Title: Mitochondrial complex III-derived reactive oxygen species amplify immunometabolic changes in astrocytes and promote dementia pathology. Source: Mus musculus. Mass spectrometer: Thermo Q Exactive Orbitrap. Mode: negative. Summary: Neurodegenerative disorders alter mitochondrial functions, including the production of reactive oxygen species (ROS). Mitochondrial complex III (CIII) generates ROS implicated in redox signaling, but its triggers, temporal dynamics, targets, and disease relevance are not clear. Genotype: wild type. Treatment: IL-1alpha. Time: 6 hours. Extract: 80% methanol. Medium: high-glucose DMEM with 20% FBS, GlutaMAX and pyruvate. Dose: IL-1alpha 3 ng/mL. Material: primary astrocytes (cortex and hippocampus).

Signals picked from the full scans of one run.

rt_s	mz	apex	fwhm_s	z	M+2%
702	88.040	1.4e6	23	1	-
702	110.985	1.2e6	15	-	-
705	188.056	1.5e6	13	1	-
705	155.002	1.4e6	5	-	-
707	261.072	8.5e5	13	1	-
711	273.038	1.6e7	13	1	2
711	161.045	3.2e6	9	1	19
711	194.906	1.2e6	41	-	-
712	266.014	8.0e5	15	-	-
715	162.041	1.1e7	13	1	1
715	144.030	3.8e6	15	1	-
715	141.017	2.1e6	55	-	-
715	350.089	1.2e6	13	1	4
716	215.033	3.5e7	12	1	33
716	239.077	3.4e7	15	1	2
716	179.056	2.5e7	15	1	1
716	225.061	7.7e5	15	1	-
717	140.012	7.8e6	12	-	-
717	119.035	2.9e6	46	-	-
717	203.067	9.9e5	17	1	6
717	116.928	7.3e5	22	-	-
717	208.934	6.3e5	13	-	-
718	171.006	1.0e7	12	1	1
718	201.025	4.0e6	77	1	14
718	367.105	2.5e6	15	1	3
718	258.038	8.9e5	12	1	-
718	320.075	7.2e5	11	1	-
718	366.108	6.3e5	15	-	-
720	196.072	1.1e6	10	1	-
721	283.029	7.2e5	22	1	-
722	233.078	9.9e5	12	1	-
723	174.040	2.6e7	7	1	1
723	248.983	8.8e5	12	-	-
723	130.051	7.2e5	12	1	-
724	221.060	7.9e5	12	1	5
727	210.028	1.3e7	11	1	1
727	192.018	1.4e6	11	1	-
727	78.959	1.4e6	9	-	-
727	421.064	1.2e6	9	1	-
727	131.035	1.2e6	16	-	-
728	426.022	1.6e6	21	1	3
731	613.139	2.4e6	11	1	6
733	246.968	1.4e6	7	1	3
734	398.955	9.8e5	5	-	-
734	247.039	6.1e5	11	1	6
734	417.037	6.1e5	6	1	-
735	606.074	1.8e7	10	1	5
735	338.988	7.0e6	6	1	3
735	302.533	1.7e6	11	2	-
735	360.016	9.8e5	6	1	-
735	112.040	9.6e5	6	-	-
735	268.916	8.1e5	7	-	-
735	333.059	6.7e5	11	1	-
735	326.934	6.5e5	4	-	-
737	96.969	2.3e7	4	-	-
737	168.991	8.5e6	10	1	-
737	159.030	4.3e6	7	1	-
737	364.944	1.8e6	5	-	-
737	115.040	6.9e5	191	1	-
738	266.967	9.5e6	5	-	-
738	147.030	1.8e6	4	-	-
738	229.011	9.9e5	8	-	-
738	326.988	6.3e5	8	-	-
739	117.019	6.8e6	4	1	-
739	132.946	3.2e6	5	-	-
739	402.994	1.4e6	7	1	-
740	147.030	3.0e6	6	1	-
740	119.035	2.6e6	6	-	-
740	254.913	8.7e5	28	-	-
740	129.019	8.4e5	11	-	-
742	194.939	5.5e6	19	-	-
742	194.954	2.7e6	13	-	-
742	191.020	2.1e6	30	1	-
742	292.909	1.1e6	16	-	-
742	194.873	7.0e5	6	-	-
743	96.969	3.4e8	11	-	-
743	176.936	2.5e8	17	1	2
743	78.959	2.3e7	5	-	-
743	98.974	4.2e6	12	-	-
743	314.905	1.5e6	49	-	-
743	412.882	1.3e6	49	-	-
744	194.946	6.2e8	17	1	2
744	292.923	1.3e8	16	1	3
744	132.946	4.5e6	6	-	-
744	158.925	3.4e6	12	-	-
744	134.943	1.6e6	18	-	-
744	412.869	1.5e6	17	-	-
744	238.981	7.1e5	33	-	-
744	156.990	6.8e5	23	-	-
745	78.959	2.3e7	12	-	-
745	390.900	1.2e7	14	-	-
745	488.876	2.7e6	13	-	-
745	586.853	1.1e6	13	-	-
745	684.830	6.7e5	10	-	-
745	96.945	6.6e5	16	-	-
745	510.843	6.3e5	18	1	-
746	96.973	2.5e6	14	-	-
746	287.994	1.1e6	20	-	-
746	398.885	7.4e5	37	-	-
746	194.872	6.5e5	12	-	-
